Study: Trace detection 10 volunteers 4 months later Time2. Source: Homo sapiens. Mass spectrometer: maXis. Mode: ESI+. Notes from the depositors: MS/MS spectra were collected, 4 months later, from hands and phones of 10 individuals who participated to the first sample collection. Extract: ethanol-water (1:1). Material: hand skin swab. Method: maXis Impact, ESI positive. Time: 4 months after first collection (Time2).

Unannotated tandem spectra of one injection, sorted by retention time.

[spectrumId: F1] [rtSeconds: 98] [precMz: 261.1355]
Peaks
130.0444 (16) / 132.1022 (50) / 160.0018 (16) / 173.1376 (19) / 174.1316 (18)
183.0918 (16) / 216.0459 (18) / 221.0120 (17) / 223.1029 (17) / 261.1333 (100)
$$$$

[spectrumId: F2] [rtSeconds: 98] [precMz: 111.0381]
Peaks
79.0150 (100) / 82.0187 (48) / 84.9464 (36) / 87.0058 (44) / 88.0037 (49)
88.0186 (40) / 97.0250 (44) / 99.0145 (66) / 102.0281 (57) / 105.0006 (39)
$$$$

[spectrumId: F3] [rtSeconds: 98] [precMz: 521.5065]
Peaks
183.1026 (41) / 260.1659 (44) / 365.1294 (45) / 398.0441 (43) / 451.4968 (45)
451.9917 (57) / 489.4895 (52) / 491.5626 (45) / 498.4980 (100) / 507.5066 (64)
$$$$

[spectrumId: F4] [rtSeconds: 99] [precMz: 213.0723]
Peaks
125.9873 (100) / 136.0766 (88) / 167.0202 (52) / 167.0664 (47) / 171.0646 (52)
178.9948 (51) / 186.9685 (48) / 195.0620 (47) / 195.1160 (50) / 196.0735 (55)
$$$$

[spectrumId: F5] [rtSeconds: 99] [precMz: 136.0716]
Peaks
91.0581 (17) / 113.0201 (21) / 126.0448 (23) / 130.0943 (15) / 134.0349 (23)
136.0733 (100)
$$$$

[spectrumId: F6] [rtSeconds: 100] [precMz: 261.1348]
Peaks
143.1063 (28) / 173.0721 (16) / 181.0776 (19) / 187.0283 (16) / 198.0430 (18)
215.1370 (17) / 219.0193 (17) / 244.0734 (22) / 251.1761 (16) / 261.1337 (100)
$$$$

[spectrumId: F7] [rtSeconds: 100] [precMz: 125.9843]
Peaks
84.9599 (100) / 97.9919 (45) / 99.0012 (15) / 107.0787 (34) / 115.0242 (46)
124.0289 (48) / 124.0529 (52) / 125.9850 (40)
$$$$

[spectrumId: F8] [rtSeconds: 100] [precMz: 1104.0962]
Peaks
181.0818 (10) / 183.0984 (100) / 184.1060 (11) / 354.3875 (9) / 369.1880 (10)
395.1665 (10) / 553.0997 (14) / 725.9254 (8) / 813.6194 (10) / 1006.9208 (10)
$$$$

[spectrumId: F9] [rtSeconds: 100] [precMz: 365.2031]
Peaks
132.0835 (56) / 167.0896 (67) / 205.0938 (97) / 251.1225 (100) / 318.9951 (61)
321.1136 (61) / 336.9937 (61) / 339.2150 (59) / 346.0411 (63) / 360.2450 (62)
$$$$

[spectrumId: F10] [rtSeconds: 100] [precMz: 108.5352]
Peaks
88.5047 (21) / 89.5018 (14) / 98.5104 (100) / 99.0250 (9)
$$$$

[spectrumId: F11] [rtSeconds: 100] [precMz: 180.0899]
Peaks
121.0653 (81) / 135.0738 (83) / 136.0470 (83) / 147.0507 (89) / 157.0474 (100)
158.9536 (80) / 168.9703 (87) / 169.0298 (80) / 172.0733 (90) / 178.0507 (89)
$$$$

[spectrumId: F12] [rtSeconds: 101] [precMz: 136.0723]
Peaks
98.0333 (15) / 106.0617 (13) / 113.0032 (21) / 115.0284 (23) / 115.0434 (13)
124.0219 (15) / 124.9144 (13) / 136.0718 (100)
$$$$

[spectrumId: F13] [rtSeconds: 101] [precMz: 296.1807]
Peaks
107.0540 (19) / 109.0981 (22) / 110.0815 (22) / 115.0690 (19) / 121.0631 (21)
133.1171 (20) / 166.0840 (32) / 172.0185 (19) / 183.0988 (100) / 279.1009 (22)
$$$$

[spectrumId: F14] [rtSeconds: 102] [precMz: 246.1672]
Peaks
85.0252 (82) / 142.0119 (46) / 163.0368 (50) / 171.0983 (43) / 211.1418 (50)
216.9975 (46) / 227.2899 (48) / 229.1299 (55) / 243.9428 (47) / 246.1689 (100)
$$$$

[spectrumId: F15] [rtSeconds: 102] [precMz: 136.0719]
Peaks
96.9936 (23) / 113.9806 (29) / 115.0262 (33) / 116.9317 (26) / 117.9589 (65)
122.0702 (23) / 126.9984 (28) / 133.0252 (22) / 136.0737 (100)
$$$$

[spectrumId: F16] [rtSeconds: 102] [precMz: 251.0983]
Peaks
96.0316 (27) / 98.0076 (22) / 173.0667 (32) / 181.0534 (23) / 193.0557 (28)
198.1241 (30) / 209.0187 (26) / 211.1244 (25) / 230.0707 (27) / 251.0991 (100)
$$$$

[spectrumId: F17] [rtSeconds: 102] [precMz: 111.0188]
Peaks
77.9957 (50) / 88.0185 (76) / 90.0070 (48) / 91.0067 (48) / 91.0247 (52)
96.0052 (59) / 97.0308 (64) / 99.0117 (91) / 100.0117 (100) / 101.0073 (51)
$$$$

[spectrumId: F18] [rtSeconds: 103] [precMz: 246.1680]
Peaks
118.0297 (38) / 126.0939 (44) / 188.0748 (37) / 198.1381 (38) / 211.0637 (38)
212.0073 (40) / 212.0566 (45) / 217.0811 (36) / 229.0003 (38) / 246.1710 (100)
$$$$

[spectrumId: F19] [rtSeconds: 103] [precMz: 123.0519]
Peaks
79.0132 (49) / 88.0242 (56) / 91.0314 (93) / 100.0293 (79) / 101.0454 (35)
104.0279 (68) / 104.9801 (43) / 105.0352 (46) / 121.0543 (62) / 123.0550 (100)
$$$$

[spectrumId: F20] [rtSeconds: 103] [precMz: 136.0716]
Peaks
79.0185 (13) / 104.9578 (12) / 116.0682 (11) / 118.9548 (9) / 125.0524 (10)
136.0720 (100)
$$$$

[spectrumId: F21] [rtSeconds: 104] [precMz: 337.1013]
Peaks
137.0913 (32) / 186.0552 (33) / 206.0514 (31) / 209.0505 (31) / 215.0699 (41)
279.1243 (33) / 311.1984 (45) / 314.0063 (31) / 321.9415 (33) / 337.1020 (100)
$$$$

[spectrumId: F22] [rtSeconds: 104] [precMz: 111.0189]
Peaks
79.0168 (39) / 87.9999 (30) / 88.0256 (100) / 96.0239 (36) / 97.0094 (41)
99.0122 (43) / 100.0118 (33) / 100.0317 (75) / 106.0166 (37) / 109.0161 (41)
$$$$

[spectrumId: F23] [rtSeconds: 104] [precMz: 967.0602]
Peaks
251.1604 (24) / 421.8687 (29) / 505.1753 (23) / 534.9087 (41) / 612.4987 (24)
631.6686 (29) / 800.1760 (24) / 922.0153 (100) / 922.9916 (64) / 923.0329 (42)
$$$$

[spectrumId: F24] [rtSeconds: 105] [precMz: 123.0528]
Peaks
79.0145 (72) / 83.0529 (29) / 91.0239 (45) / 92.0349 (30) / 100.0355 (35)
102.0321 (43) / 104.0057 (44) / 105.9305 (21) / 120.0426 (35) / 123.0520 (100)
$$$$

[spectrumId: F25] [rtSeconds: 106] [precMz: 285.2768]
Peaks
112.1185 (58) / 127.0769 (52) / 197.0276 (54) / 201.1781 (51) / 236.0042 (54)
237.1307 (51) / 239.1485 (100) / 259.0433 (51) / 283.6981 (50) / 285.2744 (82)
$$$$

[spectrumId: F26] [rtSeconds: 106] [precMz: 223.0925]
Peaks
167.0997 (14) / 180.9382 (15) / 180.9837 (22) / 182.9783 (24) / 183.1050 (15)
192.0614 (16) / 200.0110 (15) / 200.0476 (14) / 211.0173 (14) / 223.0940 (100)
$$$$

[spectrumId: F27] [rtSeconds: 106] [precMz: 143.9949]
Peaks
84.9585 (93) / 99.0388 (46) / 104.0065 (70) / 115.9651 (47) / 116.0530 (69)
125.0956 (100) / 126.1296 (57) / 136.0213 (60) / 141.0434 (62) / 143.9938 (75)
$$$$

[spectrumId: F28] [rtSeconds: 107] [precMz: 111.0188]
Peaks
79.0134 (50) / 79.0468 (33) / 87.0051 (82) / 88.0185 (48) / 90.0051 (70)
91.0200 (61) / 96.0198 (64) / 99.0130 (100) / 99.8604 (17) / 100.0136 (71)
$$$$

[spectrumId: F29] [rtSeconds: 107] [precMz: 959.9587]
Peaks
284.1472 (38) / 501.8655 (31) / 583.0084 (39) / 688.4619 (32) / 701.0570 (36)
815.2487 (33) / 844.4813 (40) / 949.9639 (31) / 958.0026 (44) / 959.9719 (100)
$$$$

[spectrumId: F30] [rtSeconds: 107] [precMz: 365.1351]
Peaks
112.9841 (53) / 143.1120 (57) / 153.0770 (50) / 183.0881 (58) / 202.0851 (50)
205.0893 (100) / 291.0526 (49) / 305.1340 (56) / 339.2073 (58) / 359.2518 (49)
$$$$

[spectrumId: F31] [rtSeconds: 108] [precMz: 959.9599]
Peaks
183.0996 (23) / 195.0990 (29) / 429.1263 (25) / 498.5183 (27) / 547.0404 (29)
556.8640 (25) / 713.0327 (29) / 793.0637 (23) / 847.6304 (26) / 959.9612 (100)
$$$$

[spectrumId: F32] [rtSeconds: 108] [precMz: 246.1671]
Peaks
86.0947 (35) / 97.1092 (35) / 142.0901 (33) / 143.1049 (35) / 181.0908 (34)
188.0692 (42) / 192.9146 (36) / 228.0585 (41) / 237.0539 (49) / 246.1696 (100)
$$$$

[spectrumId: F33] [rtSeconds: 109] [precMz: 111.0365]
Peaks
79.0167 (75) / 87.0001 (82) / 88.0035 (76) / 96.0120 (75) / 97.0292 (100)
99.0130 (92) / 99.9480 (75) / 100.0125 (92) / 109.0357 (89) / 111.0368 (82)
$$$$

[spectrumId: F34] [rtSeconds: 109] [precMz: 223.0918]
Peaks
97.9682 (22) / 111.1154 (22) / 113.0560 (23) / 141.9583 (21) / 152.9564 (21)
183.0673 (23) / 188.1157 (27) / 189.1270 (22) / 211.0520 (24) / 223.0925 (100)
$$$$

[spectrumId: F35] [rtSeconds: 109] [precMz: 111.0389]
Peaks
79.0192 (52) / 87.0042 (40) / 88.0209 (75) / 89.0015 (41) / 97.0225 (100)
99.0130 (40) / 100.0115 (45) / 100.0296 (38) / 102.0984 (9) / 111.0426 (37)
$$$$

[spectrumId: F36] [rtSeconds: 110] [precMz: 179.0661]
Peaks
104.0441 (86) / 116.0037 (78) / 124.0461 (75) / 132.0034 (72) / 135.0274 (88)
135.0505 (97) / 146.0339 (100) / 150.0194 (79) / 159.0438 (76) / 167.0277 (80)
$$$$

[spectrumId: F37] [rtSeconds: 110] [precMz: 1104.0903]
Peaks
98.1278 (17) / 178.1063 (18) / 181.0862 (30) / 182.0858 (19) / 183.0965 (100)
527.4499 (21) / 559.9774 (26) / 811.5422 (19) / 943.9854 (30) / 1012.2697 (17)
$$$$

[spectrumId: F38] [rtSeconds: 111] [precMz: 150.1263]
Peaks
104.0097 (7) / 110.0104 (7) / 122.1032 (9) / 125.0835 (8) / 128.0183 (12)
130.9701 (9) / 132.0024 (18) / 136.1120 (10) / 148.0436 (7) / 150.1274 (100)
$$$$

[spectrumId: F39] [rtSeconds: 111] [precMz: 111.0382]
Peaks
75.0121 (54) / 87.0057 (100) / 88.0195 (57) / 91.0111 (51) / 91.0314 (53)
97.0264 (54) / 100.0097 (88) / 101.0294 (54) / 102.0281 (56) / 109.0178 (74)
$$$$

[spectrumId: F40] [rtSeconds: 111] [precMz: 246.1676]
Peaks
86.0939 (18) / 111.0085 (17) / 161.0354 (22) / 182.0617 (20) / 188.0694 (20)
203.0654 (18) / 223.0284 (18) / 229.0365 (21) / 231.0922 (20) / 246.1676 (100)
$$$$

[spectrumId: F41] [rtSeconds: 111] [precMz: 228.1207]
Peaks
86.0948 (53) / 111.0903 (53) / 116.0713 (74) / 129.0499 (56) / 153.0805 (53)
186.9814 (57) / 202.1079 (50) / 209.0849 (48) / 211.1216 (47) / 228.1237 (100)
$$$$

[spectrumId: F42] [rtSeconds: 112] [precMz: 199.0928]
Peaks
91.0524 (44) / 112.0089 (36) / 141.9788 (38) / 158.9621 (96) / 180.9484 (40)
181.0887 (41) / 181.9866 (40) / 182.0860 (42) / 190.0946 (38) / 199.0937 (100)
$$$$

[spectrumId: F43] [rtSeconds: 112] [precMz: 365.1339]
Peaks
83.0838 (43) / 139.0511 (48) / 165.0276 (44) / 181.0877 (47) / 182.0833 (44)
233.0644 (39) / 255.1217 (39) / 326.0468 (41) / 341.2340 (39) / 365.1325 (100)
$$$$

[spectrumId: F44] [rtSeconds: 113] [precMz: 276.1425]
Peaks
110.0732 (58) / 162.0372 (52) / 166.0981 (70) / 188.0722 (60) / 215.1341 (55)
229.0889 (100) / 229.9924 (58) / 259.0981 (57) / 260.0502 (59) / 276.1433 (72)
$$$$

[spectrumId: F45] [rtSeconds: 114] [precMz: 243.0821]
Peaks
95.0861 (35) / 99.0764 (33) / 111.0064 (35) / 125.0034 (35) / 131.0653 (35)
166.0210 (38) / 167.0329 (46) / 201.9777 (39) / 209.0388 (55) / 243.0855 (100)
$$$$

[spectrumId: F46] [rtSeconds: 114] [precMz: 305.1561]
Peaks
146.9975 (20) / 164.0701 (23) / 182.0509 (23) / 240.8842 (19) / 241.0387 (22)
247.0516 (20) / 269.1695 (20) / 281.0292 (18) / 287.0869 (22) / 305.1554 (100)
$$$$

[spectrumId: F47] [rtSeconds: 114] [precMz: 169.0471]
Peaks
99.0091 (83) / 111.0357 (71) / 127.0073 (69) / 128.9820 (85) / 129.0362 (90)
129.9762 (89) / 136.9771 (100) / 137.0353 (86) / 141.0435 (87) / 160.0544 (86)
$$$$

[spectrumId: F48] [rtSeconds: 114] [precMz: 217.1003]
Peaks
84.9554 (38) / 115.0433 (41) / 133.9726 (37) / 157.0882 (42) / 171.0618 (34)
175.0254 (45) / 181.0962 (46) / 181.1230 (43) / 183.1033 (61) / 217.0993 (100)
$$$$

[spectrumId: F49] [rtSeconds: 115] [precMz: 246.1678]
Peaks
85.0251 (28) / 102.0581 (27) / 143.0739 (29) / 174.0393 (24) / 187.0852 (27)
205.0154 (25) / 214.0667 (23) / 221.9091 (23) / 236.2150 (43) / 246.1677 (100)
$$$$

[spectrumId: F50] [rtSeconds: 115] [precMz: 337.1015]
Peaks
120.0839 (25) / 132.0445 (27) / 137.0655 (23) / 147.0457 (27) / 181.0869 (24)
223.0865 (29) / 223.1063 (25) / 243.1226 (30) / 304.1394 (23) / 337.1024 (100)
$$$$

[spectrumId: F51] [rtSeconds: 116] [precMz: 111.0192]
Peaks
79.0184 (50) / 87.0001 (50) / 87.0131 (45) / 96.0062 (58) / 97.0092 (100)
97.0268 (52) / 99.0110 (49) / 100.0116 (63) / 102.0300 (46) / 108.9858 (56)
$$$$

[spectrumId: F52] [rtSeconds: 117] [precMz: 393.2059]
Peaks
120.0796 (24) / 135.0690 (22) / 149.0217 (20) / 179.0397 (27) / 223.0877 (19)
233.0628 (20) / 306.1246 (20) / 329.2094 (22) / 339.1596 (19) / 393.2085 (100)
$$$$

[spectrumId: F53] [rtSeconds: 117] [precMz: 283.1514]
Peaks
89.0591 (45) / 90.0636 (26) / 93.0707 (27) / 133.0803 (38) / 189.0367 (26)
195.1379 (27) / 223.1009 (32) / 239.1508 (100) / 257.0039 (26) / 265.1411 (29)
$$$$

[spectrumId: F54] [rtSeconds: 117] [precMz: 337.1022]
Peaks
121.0433 (42) / 129.0995 (48) / 183.0215 (41) / 192.0449 (43) / 275.0954 (42)
276.9337 (50) / 289.0190 (44) / 335.1658 (43) / 335.1926 (42) / 337.1006 (100)
$$$$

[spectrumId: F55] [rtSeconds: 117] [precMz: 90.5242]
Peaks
79.0155 (76) / 79.8895 (6) / 86.8814 (12) / 88.0216 (100) / 88.0447 (7)
$$$$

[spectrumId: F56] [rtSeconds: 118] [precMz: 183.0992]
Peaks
97.9668 (17) / 99.0487 (16) / 119.0828 (15) / 125.9874 (18) / 132.9977 (16)
137.0919 (17) / 141.9590 (19) / 164.0676 (15) / 165.0926 (31) / 183.0980 (100)
$$$$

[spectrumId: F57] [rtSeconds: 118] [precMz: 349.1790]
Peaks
85.0251 (14) / 185.0770 (17) / 196.0426 (12) / 239.1360 (12) / 259.0624 (11)
270.9814 (13) / 288.1400 (11) / 291.0493 (12) / 347.0374 (16) / 349.1810 (100)
$$$$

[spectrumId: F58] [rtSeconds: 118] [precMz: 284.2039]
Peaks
182.0375 (51) / 202.0031 (56) / 211.1388 (52) / 225.1136 (49) / 239.0854 (58)
239.1485 (100) / 253.7690 (52) / 254.1210 (52) / 264.1063 (51) / 269.0127 (53)
$$$$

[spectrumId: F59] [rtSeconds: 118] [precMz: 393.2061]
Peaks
167.0288 (15) / 193.0861 (14) / 220.0246 (14) / 225.1196 (19) / 227.0348 (14)
321.1097 (14) / 365.0351 (14) / 365.2062 (16) / 391.1922 (16) / 393.2071 (100)
$$$$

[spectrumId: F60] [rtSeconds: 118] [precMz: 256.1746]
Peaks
89.0568 (32) / 138.0553 (28) / 151.0915 (29) / 192.9921 (33) / 195.0685 (29)
229.7689 (39) / 236.0591 (28) / 238.1276 (31) / 239.1486 (100) / 240.1552 (29)
$$$$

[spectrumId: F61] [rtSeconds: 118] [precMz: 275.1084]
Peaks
144.0803 (12) / 154.0957 (12) / 162.0399 (11) / 164.9891 (20) / 185.0736 (12)
185.1060 (12) / 187.0009 (14) / 246.0672 (11) / 258.1784 (12) / 275.1078 (100)
$$$$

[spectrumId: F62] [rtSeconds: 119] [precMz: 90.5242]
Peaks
75.0104 (24) / 79.0166 (85) / 79.0716 (11) / 79.9839 (8) / 88.0223 (100)
$$$$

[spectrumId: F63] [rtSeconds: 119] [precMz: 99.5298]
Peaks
74.9363 (46) / 79.0150 (64) / 88.0186 (100) / 88.9490 (57) / 90.0090 (61)
97.0112 (54) / 97.0282 (64) / 97.9663 (51)
$$$$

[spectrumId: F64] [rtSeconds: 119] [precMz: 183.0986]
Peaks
97.9688 (18) / 101.9483 (14) / 125.0623 (16) / 141.9572 (17) / 142.0617 (13)
151.0724 (13) / 159.0640 (13) / 159.9664 (21) / 165.0896 (12) / 183.0978 (100)
$$$$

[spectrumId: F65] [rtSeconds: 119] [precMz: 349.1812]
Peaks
185.0782 (33) / 185.1089 (10) / 191.0259 (9) / 198.9852 (9) / 231.0529 (9)
267.1588 (9) / 304.0496 (10) / 329.1013 (10) / 333.2955 (9) / 349.1820 (100)
$$$$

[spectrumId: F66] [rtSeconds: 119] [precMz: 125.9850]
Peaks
84.9597 (100) / 86.0154 (31) / 88.0186 (47) / 97.0348 (26) / 97.9879 (49)
115.0284 (43) / 115.0476 (43) / 116.0338 (54) / 119.8835 (15)
$$$$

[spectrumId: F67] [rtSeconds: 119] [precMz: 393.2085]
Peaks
85.0674 (13) / 112.0721 (16) / 149.0218 (20) / 149.0461 (13) / 194.9602 (19)
195.0908 (15) / 223.0983 (13) / 277.0731 (13) / 329.0752 (13) / 393.2110 (100)
$$$$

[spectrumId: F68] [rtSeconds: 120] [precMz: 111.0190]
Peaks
79.0154 (46) / 87.0020 (91) / 88.0233 (58) / 90.0071 (45) / 91.0210 (47)
96.0102 (100) / 97.0264 (47) / 99.0142 (61) / 100.0104 (99) / 101.0934 (22)
$$$$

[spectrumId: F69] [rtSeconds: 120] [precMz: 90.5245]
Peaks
79.0158 (68) / 79.0575 (4) / 87.0021 (12) / 88.0000 (19) / 88.0222 (100)
88.0747 (5)
$$$$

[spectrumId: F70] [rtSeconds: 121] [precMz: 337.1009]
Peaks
116.0704 (38) / 121.0347 (39) / 124.0885 (35) / 157.9841 (38) / 191.0591 (35)
216.9919 (42) / 286.2315 (39) / 303.1898 (38) / 335.1719 (58) / 337.1018 (100)
$$$$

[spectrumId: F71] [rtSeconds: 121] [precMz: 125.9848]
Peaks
84.9596 (100) / 88.0175 (57) / 99.0865 (44) / 100.9935 (45) / 103.0378 (50)
107.0829 (52) / 116.0297 (46) / 116.9684 (34) / 121.0369 (49) / 124.0425 (47)
$$$$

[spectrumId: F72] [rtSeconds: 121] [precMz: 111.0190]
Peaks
87.0040 (69) / 88.0245 (94) / 90.0015 (94) / 91.0353 (32) / 97.0270 (82)
98.9657 (38) / 99.0112 (100) / 102.0363 (96)
$$$$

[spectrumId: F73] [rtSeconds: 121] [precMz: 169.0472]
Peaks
81.0376 (37) / 131.9716 (27) / 138.0498 (36) / 141.0522 (31) / 141.0933 (33)
145.0377 (26) / 148.0759 (26) / 150.0611 (29) / 158.0817 (28) / 169.0490 (100)
$$$$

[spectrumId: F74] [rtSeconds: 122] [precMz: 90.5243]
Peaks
79.0181 (37) / 88.0038 (20) / 88.0217 (100) / 88.0727 (5) / 89.0166 (19)
$$$$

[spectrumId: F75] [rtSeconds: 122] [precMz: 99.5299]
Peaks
79.0185 (57) / 87.0002 (58) / 88.0037 (100) / 88.0970 (12) / 97.0093 (53)
98.0077 (57)
$$$$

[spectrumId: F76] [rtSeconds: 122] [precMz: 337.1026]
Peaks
159.1192 (41) / 179.0701 (37) / 208.9900 (44) / 223.0922 (54) / 225.1048 (35)
244.9915 (36) / 251.0153 (39) / 255.0771 (47) / 335.1744 (64) / 337.1035 (100)
$$$$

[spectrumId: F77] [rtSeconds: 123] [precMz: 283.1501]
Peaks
97.0622 (52) / 133.0850 (100) / 177.1133 (57) / 187.0636 (48) / 188.0203 (42)
194.0470 (47) / 242.1339 (43) / 243.2315 (58) / 245.1447 (42) / 283.1491 (77)
$$$$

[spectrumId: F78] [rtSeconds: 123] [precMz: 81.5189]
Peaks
79.0190 (100) / 79.0928 (25) / 79.5182 (58)
$$$$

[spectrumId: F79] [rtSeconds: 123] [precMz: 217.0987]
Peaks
111.1112 (19) / 125.0946 (17) / 139.9983 (20) / 144.0796 (50) / 155.0705 (18)
168.0685 (17) / 183.0995 (42) / 188.0657 (18) / 199.1282 (18) / 217.0999 (100)
$$$$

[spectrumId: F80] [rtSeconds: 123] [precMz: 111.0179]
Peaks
87.0001 (75) / 88.0092 (80) / 88.0241 (89) / 90.0089 (72) / 99.0170 (71)
100.0091 (100) / 101.0093 (77) / 103.0397 (94) / 108.9983 (80) / 111.0213 (96)
$$$$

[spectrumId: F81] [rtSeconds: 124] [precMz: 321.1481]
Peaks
157.1171 (57) / 262.9432 (59) / 264.0546 (54) / 267.0057 (58) / 280.1624 (76)
301.0860 (54) / 303.1397 (73) / 304.1436 (100) / 305.1122 (66) / 319.1286 (75)
$$$$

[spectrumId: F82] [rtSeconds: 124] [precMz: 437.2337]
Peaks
118.0837 (14) / 127.0342 (18) / 179.0611 (14) / 223.0969 (21) / 224.0847 (14)
237.1077 (15) / 265.0775 (16) / 331.1297 (15) / 414.6843 (17) / 437.2375 (100)
$$$$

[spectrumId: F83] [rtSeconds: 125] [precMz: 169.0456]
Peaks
81.0697 (79) / 109.0264 (81) / 110.0397 (84) / 117.0177 (83) / 123.0330 (87)
126.9737 (79) / 129.0362 (100) / 131.0311 (83) / 133.0321 (81) / 151.0720 (81)
$$$$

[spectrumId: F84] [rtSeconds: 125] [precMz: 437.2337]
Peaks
105.0678 (11) / 211.0666 (10) / 219.0015 (13) / 245.2312 (12) / 247.1924 (10)
279.1289 (10) / 318.0430 (12) / 384.1078 (12) / 433.2302 (11) / 437.2355 (100)
$$$$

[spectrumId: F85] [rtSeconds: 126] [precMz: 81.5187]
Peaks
79.0160 (100) / 79.5323 (4)
$$$$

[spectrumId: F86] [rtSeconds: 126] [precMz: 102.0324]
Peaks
79.0161 (46) / 81.8979 (4) / 82.0258 (8) / 84.9592 (7) / 87.9401 (5)
88.0229 (100) / 91.0255 (8) / 97.0283 (21) / 98.0252 (8) / 100.0313 (6)
$$$$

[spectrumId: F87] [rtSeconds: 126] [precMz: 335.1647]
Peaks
143.0882 (13) / 205.0923 (14) / 223.0856 (31) / 234.0816 (13) / 239.0774 (14)
279.0773 (14) / 289.1474 (14) / 308.1194 (15) / 317.3120 (13) / 335.1665 (100)
$$$$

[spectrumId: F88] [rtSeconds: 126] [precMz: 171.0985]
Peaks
97.9898 (34) / 109.0834 (38) / 126.0021 (40) / 130.0101 (39) / 135.0435 (36)
138.0458 (38) / 153.0918 (40) / 162.0091 (35) / 169.0632 (39) / 171.1001 (100)
$$$$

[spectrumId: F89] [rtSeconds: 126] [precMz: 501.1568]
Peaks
137.0538 (15) / 186.9844 (15) / 283.0444 (15) / 297.1412 (18) / 298.0682 (16)
299.1584 (15) / 377.2229 (17) / 463.1359 (18) / 479.6764 (17) / 501.1575 (100)
$$$$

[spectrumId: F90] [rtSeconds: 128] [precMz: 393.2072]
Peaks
157.0322 (8) / 167.0405 (7) / 177.1036 (8) / 181.0479 (8) / 189.1981 (8)
195.0891 (13) / 243.1350 (8) / 251.0497 (9) / 259.1071 (7) / 393.2081 (100)
$$$$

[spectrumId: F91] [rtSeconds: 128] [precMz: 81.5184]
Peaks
79.0191 (100)
$$$$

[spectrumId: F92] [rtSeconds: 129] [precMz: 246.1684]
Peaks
85.0269 (30) / 86.0956 (32) / 98.0293 (8) / 144.1028 (11) / 149.0995 (7)
188.1021 (8) / 209.0855 (8) / 210.0501 (7) / 215.0727 (7) / 246.1693 (100)
$$$$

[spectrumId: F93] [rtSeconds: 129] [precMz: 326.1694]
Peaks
89.0542 (21) / 133.0840 (22) / 177.1117 (20) / 265.1566 (21) / 267.1523 (28)
280.1648 (73) / 281.1715 (26) / 285.2776 (17) / 308.1653 (17) / 326.1694 (100)
$$$$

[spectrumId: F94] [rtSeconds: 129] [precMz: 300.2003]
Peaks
182.0537 (26) / 186.0578 (28) / 187.0228 (25) / 223.0581 (25) / 259.0657 (60)
268.0724 (25) / 277.0764 (31) / 283.1745 (100) / 284.1776 (26) / 300.2007 (41)
$$$$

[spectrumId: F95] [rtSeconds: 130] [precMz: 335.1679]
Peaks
101.0614 (37) / 137.0610 (36) / 156.0761 (38) / 159.0565 (36) / 199.1143 (35)
263.0757 (36) / 289.1038 (34) / 319.1158 (48) / 326.1545 (45) / 335.1669 (100)
$$$$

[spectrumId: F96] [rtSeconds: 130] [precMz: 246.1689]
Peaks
85.0270 (29) / 86.0947 (24) / 132.0288 (45) / 155.9965 (10) / 181.0855 (12)
187.0914 (12) / 199.0609 (11) / 229.1388 (10) / 229.2563 (11) / 246.1678 (100)
$$$$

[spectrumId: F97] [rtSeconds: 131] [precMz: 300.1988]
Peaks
116.0702 (34) / 133.0852 (31) / 171.1086 (37) / 185.0781 (33) / 193.1331 (28)
257.2430 (46) / 268.0736 (32) / 280.0801 (28) / 283.1761 (100) / 284.1171 (30)
$$$$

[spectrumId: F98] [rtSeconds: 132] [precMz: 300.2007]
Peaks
89.0593 (15) / 133.0861 (16) / 177.1084 (15) / 259.0656 (18) / 268.0730 (36)
269.0682 (18) / 279.0757 (10) / 283.1742 (100) / 284.1731 (22) / 300.1978 (15)
$$$$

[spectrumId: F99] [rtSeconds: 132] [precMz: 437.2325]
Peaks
168.0711 (7) / 213.0634 (7) / 217.1088 (7) / 227.1080 (8) / 250.1833 (8)
259.0752 (7) / 324.2486 (8) / 393.7471 (8) / 401.4856 (7) / 437.2339 (100)
$$$$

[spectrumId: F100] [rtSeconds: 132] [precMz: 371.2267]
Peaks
86.0947 (31) / 123.1280 (34) / 131.0470 (30) / 133.0838 (46) / 177.1075 (61)
211.0983 (30) / 339.1010 (31) / 355.1482 (34) / 369.1195 (45) / 371.2299 (100)
$$$$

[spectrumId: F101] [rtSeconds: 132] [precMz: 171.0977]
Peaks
98.0371 (26) / 105.0352 (25) / 115.9673 (32) / 122.0548 (27) / 126.8503 (32)
128.0547 (25) / 138.0413 (26) / 153.0919 (26) / 168.0401 (30) / 171.0954 (100)
$$$$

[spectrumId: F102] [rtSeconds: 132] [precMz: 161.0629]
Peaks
95.0239 (6) / 97.0661 (5) / 98.0391 (5) / 126.0402 (10) / 134.0118 (6)
138.0414 (5) / 139.0542 (13) / 145.0175 (9) / 150.0658 (6) / 161.0629 (100)
$$$$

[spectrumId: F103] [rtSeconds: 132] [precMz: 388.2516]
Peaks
144.0779 (28) / 146.0050 (29) / 163.1460 (28) / 177.1114 (37) / 185.0790 (51)
256.0378 (31) / 290.0824 (29) / 291.0900 (31) / 351.1240 (28) / 371.2285 (100)
$$$$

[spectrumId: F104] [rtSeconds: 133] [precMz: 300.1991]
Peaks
133.0806 (28) / 137.0592 (33) / 161.0102 (22) / 177.1111 (45) / 257.0611 (22)
258.2537 (24) / 259.0624 (27) / 283.1726 (100) / 284.1764 (47) / 285.1782 (22)
$$$$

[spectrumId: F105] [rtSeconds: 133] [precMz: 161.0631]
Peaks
95.0240 (11) / 115.0412 (11) / 126.0431 (29) / 127.0298 (11) / 128.0592 (11)
139.0505 (28) / 140.0525 (11) / 143.0668 (14) / 148.0612 (11) / 161.0636 (100)
$$$$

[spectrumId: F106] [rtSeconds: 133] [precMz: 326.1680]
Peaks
110.0727 (19) / 265.1519 (11) / 268.0703 (9) / 280.1630 (61) / 281.1691 (17)
283.1737 (13) / 297.9827 (8) / 309.1314 (8) / 324.1878 (11) / 326.1703 (100)
$$$$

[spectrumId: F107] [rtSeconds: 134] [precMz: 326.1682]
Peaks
89.0579 (12) / 116.0660 (14) / 133.0862 (13) / 136.0702 (9) / 253.1482 (14)
262.1544 (12) / 274.1029 (9) / 280.1622 (36) / 281.1656 (13) / 326.1693 (100)
$$$$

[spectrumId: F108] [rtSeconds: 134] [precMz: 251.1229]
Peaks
95.0822 (18) / 123.0772 (10) / 185.1035 (9) / 193.0862 (10) / 198.0738 (9)
211.0060 (9) / 218.0866 (10) / 228.0639 (10) / 249.1897 (11) / 251.1252 (100)
$$$$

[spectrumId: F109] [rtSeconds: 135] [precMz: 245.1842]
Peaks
86.0938 (74) / 132.0965 (29) / 183.0325 (28) / 187.0935 (50) / 191.0259 (33)
215.1019 (30) / 216.0984 (36) / 227.1322 (34) / 241.0728 (29) / 245.1865 (100)
$$$$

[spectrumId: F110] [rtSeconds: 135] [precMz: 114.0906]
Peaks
83.0221 (18) / 114.0906 (100)
$$$$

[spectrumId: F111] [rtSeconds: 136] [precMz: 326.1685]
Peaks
133.0838 (45) / 148.1121 (22) / 221.1391 (22) / 231.0378 (28) / 247.1393 (26)
265.1487 (27) / 265.1781 (23) / 280.1633 (50) / 283.1774 (22) / 326.1705 (100)
$$$$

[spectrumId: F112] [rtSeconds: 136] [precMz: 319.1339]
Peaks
145.0567 (37) / 156.0861 (33) / 160.1124 (32) / 187.1102 (32) / 198.0794 (36)
209.1079 (34) / 230.0345 (35) / 257.0484 (38) / 272.1491 (36) / 319.1344 (100)
$$$$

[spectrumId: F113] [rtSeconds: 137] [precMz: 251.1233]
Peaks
168.0505 (11) / 173.1218 (10) / 176.0406 (11) / 187.0772 (10) / 193.0474 (11)
210.0818 (11) / 211.0782 (11) / 217.1060 (10) / 233.1085 (10) / 251.1260 (100)
$$$$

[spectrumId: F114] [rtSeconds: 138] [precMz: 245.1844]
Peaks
86.0951 (100) / 101.0594 (23) / 174.0710 (23) / 195.0825 (27) / 211.1273 (25)
211.1736 (27) / 213.0751 (25) / 216.0984 (26) / 218.0483 (25) / 245.1869 (64)
$$$$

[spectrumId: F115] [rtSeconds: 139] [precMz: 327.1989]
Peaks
88.9735 (17) / 89.0590 (49) / 133.0850 (27) / 163.0624 (16) / 195.1181 (16)
205.1269 (16) / 239.1540 (20) / 280.1618 (26) / 283.1731 (18) / 327.2011 (100)
$$$$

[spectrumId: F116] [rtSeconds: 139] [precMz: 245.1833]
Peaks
86.0963 (80) / 97.0289 (21) / 134.0304 (24) / 169.0997 (24) / 187.0665 (25)
187.0897 (22) / 199.1718 (22) / 224.0670 (23) / 226.0645 (26) / 245.1859 (100)
$$$$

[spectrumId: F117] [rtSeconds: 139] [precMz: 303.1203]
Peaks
86.0948 (14) / 133.0483 (10) / 137.0591 (100) / 138.0634 (14) / 171.1114 (18)
183.0730 (9) / 253.0818 (11) / 259.1172 (13) / 270.0730 (14) / 273.1516 (10)
$$$$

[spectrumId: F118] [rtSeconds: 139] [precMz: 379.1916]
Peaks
133.0575 (16) / 199.1335 (15) / 221.0783 (16) / 223.0575 (17) / 239.1024 (15)
337.1984 (16) / 343.1116 (15) / 371.0835 (17) / 377.1717 (18) / 379.1968 (100)
$$$$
